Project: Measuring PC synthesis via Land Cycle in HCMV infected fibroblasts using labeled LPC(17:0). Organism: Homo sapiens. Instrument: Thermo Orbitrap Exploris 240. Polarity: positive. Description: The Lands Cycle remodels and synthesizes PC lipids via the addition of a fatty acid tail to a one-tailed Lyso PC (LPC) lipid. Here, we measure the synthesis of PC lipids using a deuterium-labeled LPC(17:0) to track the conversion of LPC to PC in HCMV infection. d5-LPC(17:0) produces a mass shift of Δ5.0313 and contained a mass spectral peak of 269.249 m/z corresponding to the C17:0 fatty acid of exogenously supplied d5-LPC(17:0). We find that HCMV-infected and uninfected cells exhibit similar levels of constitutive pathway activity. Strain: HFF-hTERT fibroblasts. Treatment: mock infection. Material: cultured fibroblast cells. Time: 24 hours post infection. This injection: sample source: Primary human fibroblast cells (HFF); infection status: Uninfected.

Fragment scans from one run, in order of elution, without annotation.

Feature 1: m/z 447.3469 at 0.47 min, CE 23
50.0049:0.725
50.3546:0.706
90.5067:0.716
95.4159:0.762
100.3733:0.695
102.3615:0.749
135.2848:0.840
232.5030:0.831
306.3343:0.788
345.6345:1.000

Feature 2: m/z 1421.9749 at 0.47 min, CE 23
285.0790:0.087
308.3526:0.074
561.5731:0.084
645.6983:0.095
667.7112:0.081
763.7743:0.080
1006.0294:0.099
1244.4669:0.090
1421.9764:1.000

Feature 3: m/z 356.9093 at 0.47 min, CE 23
51.0480:0.828
70.8811:0.901
268.7665:1.000

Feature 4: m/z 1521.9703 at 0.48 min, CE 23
174.2426:0.089
213.9440:0.102
273.4218:0.090
296.5404:0.111
312.8090:0.082
398.1406:0.084
407.9871:0.096
444.4847:0.086
486.8714:0.087
558.5264:0.087
616.8833:0.082
833.5435:0.093
855.1479:0.082
1009.4035:0.095
1438.5958:0.097
1521.9677:1.000

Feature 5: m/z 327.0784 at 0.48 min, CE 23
54.5200:0.264
60.1181:0.261
68.5955:0.272
68.6818:0.277
71.4630:0.237
74.7094:0.256
75.3524:0.269
78.3233:0.261
80.5521:0.236
90.4461:0.252
123.3865:0.259
219.2825:0.266
327.0778:1.000

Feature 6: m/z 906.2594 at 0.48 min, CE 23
104.1234:0.288
107.9670:0.451
124.9423:0.279
261.0879:0.275
281.0489:0.260
299.0644:0.303
354.6637:0.277
355.0710:1.000
359.0279:0.421
429.0883:0.640
742.0971:0.283
774.2208:0.257

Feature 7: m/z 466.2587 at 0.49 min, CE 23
69.7537:0.722
70.4653:0.607
75.5972:0.646
82.7388:0.730
100.2184:1.000
104.4034:0.698
107.2988:0.741
176.1962:0.662
201.3063:0.639
462.7277:0.739

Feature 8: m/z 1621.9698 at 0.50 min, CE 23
160.3285:0.080
200.4640:0.083
204.8629:0.082
214.0586:0.080
216.4685:0.083
256.5734:0.092
299.8498:0.094
446.2111:0.084
901.3348:0.102
1473.2980:0.078
1621.9728:1.000

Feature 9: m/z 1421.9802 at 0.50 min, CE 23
222.9360:0.833
256.2488:0.876
324.1239:0.740
738.9998:0.880
1171.4482:0.802
1402.6769:1.000

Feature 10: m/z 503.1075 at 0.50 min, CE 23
149.0442:0.272
198.8595:0.185
207.7717:0.153
242.8554:0.176
281.0521:0.285
299.0616:1.000
382.8261:0.160
390.4615:0.150
415.0360:0.645

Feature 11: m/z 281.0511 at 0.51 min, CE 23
67.5096:0.265
106.6367:0.250
162.8590:0.311
193.4442:0.261
281.0517:1.000

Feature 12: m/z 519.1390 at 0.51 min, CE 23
95.8730:0.484
148.0066:0.463
180.0009:0.490
299.0624:1.000
313.3770:0.480
415.0372:0.641
430.7417:0.492

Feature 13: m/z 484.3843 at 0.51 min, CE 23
70.8912:0.871
78.1015:0.896
128.0072:0.864
220.9248:1.000
421.4188:0.979
442.7228:0.895
466.1436:0.886

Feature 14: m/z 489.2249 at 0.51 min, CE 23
84.0139:0.075
224.9725:0.074
228.7821:0.078
418.9946:0.104
489.2242:1.000

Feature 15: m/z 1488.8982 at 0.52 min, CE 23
151.0202:0.635
511.7094:0.898
608.5369:0.856
651.3489:1.000
714.9284:0.823
960.2917:0.925
996.0990:0.892

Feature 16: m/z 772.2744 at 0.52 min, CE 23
82.7420:0.875
158.6419:0.798
162.0511:0.788
163.7018:1.000
177.6214:0.918
186.4622:0.850
242.5496:0.863
253.6020:1.000
355.9580:0.976
487.0639:0.931

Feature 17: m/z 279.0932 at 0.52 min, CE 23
173.0130:0.203
233.1213:0.220
279.0940:1.000

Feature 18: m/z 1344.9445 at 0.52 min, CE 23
234.1310:1.000
388.0952:0.999
414.5108:0.963
918.2387:0.948
1125.4698:0.986

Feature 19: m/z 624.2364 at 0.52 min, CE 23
72.0640:0.883
98.8863:0.713
107.0781:0.912
182.9813:0.832
239.0951:0.926
443.1966:1.000
451.2144:0.754
586.4110:0.804

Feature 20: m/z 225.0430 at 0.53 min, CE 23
52.0271:0.261
77.9064:0.234
178.8310:0.225
225.0430:1.000

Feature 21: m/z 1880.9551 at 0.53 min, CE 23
172.2529:0.559
202.0886:1.000
256.8238:0.699
405.7653:0.569
426.7385:0.526
717.7568:0.580
1120.2994:0.654
1439.4559:0.608

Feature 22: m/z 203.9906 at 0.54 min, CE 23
88.9782:0.140
115.9230:0.115
127.0872:0.110
196.0927:0.125
203.9907:1.000

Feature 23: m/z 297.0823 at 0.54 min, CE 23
51.3495:0.779
53.0690:0.867
55.4404:0.775
61.4184:0.892
88.8482:0.863
113.1761:0.905
178.7219:0.836
205.7872:1.000

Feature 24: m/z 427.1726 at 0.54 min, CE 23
52.3511:0.228
53.1436:0.212
62.6294:0.193
69.6919:0.200
72.5677:0.202
81.0965:0.204
104.4913:0.240
199.7058:0.203
202.3050:0.217
203.0853:1.000
322.5784:0.209
380.5264:0.242
427.1710:0.996

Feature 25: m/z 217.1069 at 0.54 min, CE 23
87.0639:0.208
155.0703:0.430
174.9270:0.177
200.8988:0.177
217.1065:1.000

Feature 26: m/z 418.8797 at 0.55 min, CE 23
56.5492:0.951
72.4631:0.859
78.1254:1.000
90.4823:0.831
109.8650:0.811
111.6769:0.840
170.4273:0.962
215.6776:0.977
234.8848:0.823
298.5312:0.911
367.9962:0.833

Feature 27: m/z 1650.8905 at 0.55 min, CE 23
195.5043:1.000
242.2458:0.904
262.5715:0.916
373.0435:0.905

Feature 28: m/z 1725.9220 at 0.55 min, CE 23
218.3429:0.739
237.3094:0.762
242.2392:0.808
936.2874:1.000

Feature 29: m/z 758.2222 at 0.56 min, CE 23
149.0450:0.139
167.0557:0.115
221.0847:0.161
225.0435:0.066
239.0949:0.226
281.0509:0.283
295.1036:0.071
299.0617:1.000
339.0914:0.034
341.0181:0.080
355.0695:0.422
359.0286:0.358
415.0365:0.465
429.0886:0.529
470.0598:0.035
503.1077:0.583
504.1096:0.034
758.2238:0.083

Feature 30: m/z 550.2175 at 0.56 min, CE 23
93.0789:1.000
98.0095:0.771
125.0774:0.964
163.1438:0.798
185.9638:0.740
260.2621:0.792
306.2792:0.897

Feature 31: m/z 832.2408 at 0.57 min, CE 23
105.8723:0.059
133.8611:0.050
149.0444:0.064
154.8702:0.059
199.7767:0.058
221.0844:0.132
239.0954:0.144
281.0508:0.145
299.0624:0.227
355.0699:1.000
359.0306:0.088
395.8720:0.056
415.0358:0.135
424.1561:0.059
429.0878:0.132
489.0542:0.061
707.8643:0.060
744.4651:0.060

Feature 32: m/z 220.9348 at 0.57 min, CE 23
90.9767:1.000
155.1142:0.185

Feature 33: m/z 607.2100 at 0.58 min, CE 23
95.1244:0.956
101.9482:0.896
104.0112:0.913
117.9321:0.811
361.3176:1.000
479.8920:0.820
511.7754:0.874

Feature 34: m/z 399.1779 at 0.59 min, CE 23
93.0356:0.027
195.2187:0.028
222.8820:0.028
399.1775:1.000

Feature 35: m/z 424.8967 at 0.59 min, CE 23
89.0951:0.924
113.1204:0.832
165.8868:0.739
170.0822:0.737
181.8560:0.971
203.0026:0.797
218.0040:0.701
243.1382:0.758
286.9503:0.790
325.1363:1.000

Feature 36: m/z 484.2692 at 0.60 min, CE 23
114.0230:0.329
120.8484:0.361
125.9728:0.337
146.0016:0.335
161.9852:0.336
168.7915:0.380
226.7401:0.324
311.8022:0.320
332.4064:0.325
390.8888:0.355
484.2740:1.000

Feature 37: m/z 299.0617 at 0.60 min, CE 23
61.9155:0.361
84.0417:0.401
97.9170:0.414
183.1861:0.467
193.9187:0.407
299.0624:1.000

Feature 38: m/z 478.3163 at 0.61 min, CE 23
68.0858:0.830
123.9492:1.000
136.0834:0.814
196.0218:0.829
277.9647:0.998

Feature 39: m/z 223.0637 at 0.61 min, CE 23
54.0245:0.094
83.9411:0.085
164.9353:0.086
223.0635:1.000

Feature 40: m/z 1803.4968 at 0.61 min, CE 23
173.0523:0.817
203.5458:0.743
285.8149:0.750
377.7255:0.870
407.7310:0.887
427.0317:1.000
1185.4130:0.993

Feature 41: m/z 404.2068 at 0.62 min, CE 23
244.0308:0.948
288.9425:1.000
292.8474:0.951
298.8246:0.940

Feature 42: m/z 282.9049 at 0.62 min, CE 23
90.1132:0.941
99.8753:0.917
113.9180:1.000

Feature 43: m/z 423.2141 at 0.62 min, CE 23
64.9092:0.082
82.8682:0.085
84.9428:0.094
169.2114:0.096
201.8427:0.078
229.9066:0.084
293.8453:0.083
296.9000:0.096
298.8640:0.084
335.0994:0.097
393.9308:0.084
423.2133:1.000

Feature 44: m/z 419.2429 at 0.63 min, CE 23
148.0999:0.937
187.0626:1.000
188.1307:0.843
260.8277:0.973
347.8813:0.913
404.0883:0.866

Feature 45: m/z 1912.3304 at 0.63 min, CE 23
173.8656:0.818
174.8292:0.744
239.9730:0.917
262.6783:0.789
300.5496:0.784
426.7371:0.867
450.5200:0.801
457.4289:0.867
535.1503:0.820
692.8327:0.764
714.5959:0.808
831.2641:0.771
1169.8729:1.000
1426.7291:0.848
1430.6150:0.956
1660.3109:0.836
1841.3641:0.944

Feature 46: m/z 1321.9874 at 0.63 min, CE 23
214.9637:0.153
237.8499:0.139
989.4453:0.135
1321.9889:1.000

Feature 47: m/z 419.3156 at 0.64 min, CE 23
55.0347:0.612
58.0475:0.569
75.0685:0.576
96.0602:0.521
114.8624:0.561
179.0550:0.605
202.0888:1.000
208.1385:0.572
208.9108:0.666
215.9167:0.529
232.7404:0.542
268.2433:0.598
291.8195:0.555
324.8333:0.494
350.8924:0.730

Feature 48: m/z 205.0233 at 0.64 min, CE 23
88.9782:0.203
205.0232:1.000

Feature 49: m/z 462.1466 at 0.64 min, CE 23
59.9949:0.839
80.0580:0.982
82.0468:0.950
102.9802:0.986
137.9953:0.764
378.1333:1.000

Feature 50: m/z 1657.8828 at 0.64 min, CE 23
175.8360:0.899
203.1746:1.000
425.8096:0.929
887.9830:0.853
1049.1605:0.905

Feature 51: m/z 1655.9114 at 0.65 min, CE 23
155.0733:0.648
183.1924:0.702
251.1302:0.680
353.9581:0.696
368.5519:0.671
413.0375:0.634
1140.5627:0.743
1398.2975:1.000

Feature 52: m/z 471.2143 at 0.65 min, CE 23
64.1330:0.227
67.7211:0.202
69.6815:0.190
88.6454:0.234
112.4820:0.217
114.9496:0.218
124.6393:0.205
183.7143:0.204
249.7836:0.216
449.6136:0.223
471.2137:1.000

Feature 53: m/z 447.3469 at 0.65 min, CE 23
58.0774:0.959
120.1196:0.972
138.9453:0.919
176.1731:0.944
183.1284:0.915
192.8773:0.847
205.2137:1.000
228.9552:0.982
419.9400:0.949

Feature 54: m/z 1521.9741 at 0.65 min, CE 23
181.1960:0.073
222.9985:0.083
313.3994:0.111
519.4125:0.096
758.9560:0.083
866.0037:0.078
915.8516:0.111
976.6217:0.077
1039.4716:0.076
1133.1025:0.081
1258.9301:0.087
1521.9696:1.000

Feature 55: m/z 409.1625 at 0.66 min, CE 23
113.9148:0.170
124.9246:0.167
230.9472:0.189
318.7930:0.312
409.1624:1.000

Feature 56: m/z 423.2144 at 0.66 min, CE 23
69.3909:0.828
94.4720:0.838
110.2458:0.947
116.8054:0.772
137.2891:1.000
164.1917:0.761
299.4692:0.964

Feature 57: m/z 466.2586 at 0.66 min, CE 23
60.2447:0.960
84.2924:0.926
90.3014:0.917
135.2648:1.000
350.4341:0.970
421.3544:0.959

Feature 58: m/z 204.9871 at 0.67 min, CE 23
65.0666:0.092
76.0243:0.093
87.0591:0.086
88.9781:0.253
204.9870:1.000

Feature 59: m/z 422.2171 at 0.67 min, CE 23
64.0583:0.820
103.3069:0.875
117.6749:0.825
183.8071:0.786
190.5227:1.000
219.3973:0.910

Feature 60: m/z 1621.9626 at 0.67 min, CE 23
153.4181:0.119
174.2369:0.114
341.1201:0.145
377.7767:0.119
379.7174:0.144
406.5728:0.137
579.3655:0.151
724.2757:0.122
742.1093:0.142
965.4613:0.157
1487.3739:0.160
1621.9583:1.000

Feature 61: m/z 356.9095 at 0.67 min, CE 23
63.0960:0.674
163.0654:0.626
167.0510:0.733
233.8167:0.670
239.1364:0.821
287.0077:1.000

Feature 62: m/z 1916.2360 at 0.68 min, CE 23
170.6720:0.855
227.6125:0.901
264.6913:0.870
269.9709:0.762
279.6165:0.909
319.9033:0.833
323.9977:0.872
347.2627:0.800
434.5395:0.849
475.8777:0.775
549.9731:0.891
557.2224:1.000
678.9395:0.958
725.3685:0.861
1025.6160:0.906
1274.3590:0.907
1414.8019:0.996
1701.7384:0.974

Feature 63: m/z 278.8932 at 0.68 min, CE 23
80.9477:0.882
122.8827:0.821
218.9441:1.000

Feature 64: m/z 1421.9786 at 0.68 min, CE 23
346.6624:0.110
360.8183:0.095
939.3369:0.114
1421.9812:1.000

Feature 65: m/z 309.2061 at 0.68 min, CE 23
56.9920:0.611
86.8921:0.640
186.9237:0.526
219.0211:0.606
241.0200:0.623
309.2046:1.000

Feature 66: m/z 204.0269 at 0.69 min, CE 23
105.1172:0.132
204.0270:1.000

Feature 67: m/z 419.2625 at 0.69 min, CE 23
88.9781:0.942
100.0843:0.884
102.0433:0.856
233.8105:1.000

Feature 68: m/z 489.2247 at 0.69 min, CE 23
64.9839:0.068
97.0198:0.054
239.3007:0.058
299.9811:0.055
355.8404:0.059
400.9856:0.073
413.9409:0.059
489.2248:1.000

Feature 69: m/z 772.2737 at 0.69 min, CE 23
203.0853:1.000
221.0852:0.211
239.0955:0.278
295.1037:0.416
369.1251:0.167
488.1965:0.163
621.2021:0.169

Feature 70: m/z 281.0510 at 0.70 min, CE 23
55.0445:0.370
61.0465:0.354
78.9332:0.308
100.9273:0.325
103.9100:0.338
103.9910:0.313
125.0931:0.309
230.7391:0.346
281.0516:1.000

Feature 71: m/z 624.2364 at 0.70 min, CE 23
131.9825:0.454
236.8593:0.470
239.0943:0.880
260.9538:0.522
275.0534:0.468
295.1019:1.000
369.1223:0.945
439.3627:0.521
577.8834:0.482

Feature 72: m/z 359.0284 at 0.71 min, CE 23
54.9159:0.895
67.0120:0.994
76.0789:1.000
237.7992:0.810
281.0003:0.922

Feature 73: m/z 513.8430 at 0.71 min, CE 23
128.6734:0.805
221.7555:0.900
244.9788:0.771
259.4288:1.000

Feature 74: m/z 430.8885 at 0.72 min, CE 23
76.9238:0.358
292.8794:0.375
318.8678:0.418
361.0261:1.000
376.0609:0.408
410.1383:0.358
